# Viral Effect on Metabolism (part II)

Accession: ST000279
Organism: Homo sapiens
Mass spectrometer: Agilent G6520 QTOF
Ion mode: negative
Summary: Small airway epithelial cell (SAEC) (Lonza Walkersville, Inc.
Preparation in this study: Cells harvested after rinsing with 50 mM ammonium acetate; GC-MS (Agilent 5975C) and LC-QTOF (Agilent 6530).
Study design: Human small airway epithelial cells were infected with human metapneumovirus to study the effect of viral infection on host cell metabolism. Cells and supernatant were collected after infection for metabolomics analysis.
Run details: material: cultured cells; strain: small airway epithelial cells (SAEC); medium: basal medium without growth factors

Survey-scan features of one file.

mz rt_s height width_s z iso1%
474.261 744 2.5e3 27 - -
388.136 745 2.5e3 71 - -
465.328 745 2.2e3 21 - -
287.233 745 2.2e3 9 - -
557.325 745 1.9e3 31 - -
477.322 745 1.8e3 11 - -
592.328 745 1.7e3 122 - -
545.294 745 1.7e3 61 - -
419.236 745 1.6e3 9 - -
232.923 746 3.3e3 88 - -
261.059 746 3.1e3 106 - -
490.289 746 2.6e3 107 - -
462.275 746 2.2e3 10 - -
600.377 746 1.6e3 44 - -
325.023 747 3.1e3 68 - -
423.321 747 2.2e3 14 - -
609.358 747 2.1e3 90 - -
263.054 747 1.9e3 11 - -
295.183 747 1.6e3 27 - -
323.217 747 1.5e3 10 - -
89.026 748 2.4e3 47 - -
473.273 749 3.1e3 6 - -
196.994 749 3.0e3 128 - -
444.247 749 3.0e3 103 - -
252.972 749 2.0e3 30 - -
564.343 749 1.7e3 75 - -
500.269 749 1.7e3 69 - -
541.308 749 1.6e3 47 - -
502.254 750 2.8e3 108 - -
373.204 750 2.7e3 33 - -
248.047 750 2.6e3 68 - -
519.286 750 1.7e3 8 - -
558.329 750 1.6e3 31 - -
565.308 750 1.6e3 6 - -
267.147 751 3.3e3 80 - -
271.027 751 2.4e3 9 - -
347.214 751 2.3e3 22 - -
501.275 751 2.1e3 13 - -
287.239 751 2.0e3 6 - -
497.285 751 1.9e3 7 - -
299.008 751 1.8e3 24 - -
318.149 751 1.7e3 12 - -
276.944 751 1.6e3 15 - -
273.029 752 3.3e3 8 - -
505.275 752 2.5e3 59 - -
301.096 752 2.0e3 13 - -
365.111 752 1.9e3 48 - -
499.280 752 1.8e3 30 - -
502.346 752 1.8e3 30 - -
409.279 752 1.7e3 10 - -
470.256 753 4.6e3 118 - -
512.321 753 2.7e3 69 - -
287.233 753 1.9e3 5 - -
393.195 753 1.9e3 21 - -
236.993 753 1.9e3 6 - -
333.262 753 1.8e3 61 - -
317.103 753 1.6e3 7 - -
201.027 754 4.4e3 48 - -
274.055 754 4.0e3 130 - -
494.298 754 3.2e3 75 - -
345.089 754 3.0e3 85 - -
543.299 754 2.0e3 104 - -
155.948 754 1.9e3 78 - -
540.314 754 1.9e3 85 - -
532.303 754 1.9e3 26 - -
556.324 754 1.8e3 51 - -
431.180 754 1.6e3 16 - -
517.287 755 3.8e3 113 1 40
339.038 755 3.0e3 93 - -
211.065 755 3.0e3 157 - -
538.328 755 1.8e3 29 - -
325.195 755 1.7e3 24 - -
513.296 756 3.9e3 100 - -
462.279 756 2.4e3 31 - -
351.097 756 2.0e3 40 - -
305.042 756 2.0e3 14 - -
556.320 756 1.7e3 25 - -
235.111 756 1.6e3 65 - -
276.048 756 1.6e3 9 - -
503.279 757 3.8e3 101 1 44
174.991 757 3.7e3 56 - -
418.246 757 2.4e3 7 - -
501.268 757 2.4e3 36 - -
518.285 757 1.7e3 27 - -
544.302 757 1.6e3 77 - -
409.284 757 1.6e3 4 - -
210.916 758 2.4e3 42 - -
420.249 758 1.8e3 28 - -
431.175 758 1.7e3 22 - -
495.281 758 1.6e3 4 - -
156.951 759 2.4e3 75 - -
445.263 759 1.9e3 13 - -
636.358 759 1.8e3 89 - -
532.298 759 1.7e3 19 - -
446.249 760 2.5e3 14 - -
345.089 760 2.4e3 26 - -
189.010 760 2.3e3 60 - -
134.973 760 2.1e3 30 - -
491.271 760 2.0e3 20 - -
310.878 760 1.9e3 24 - -
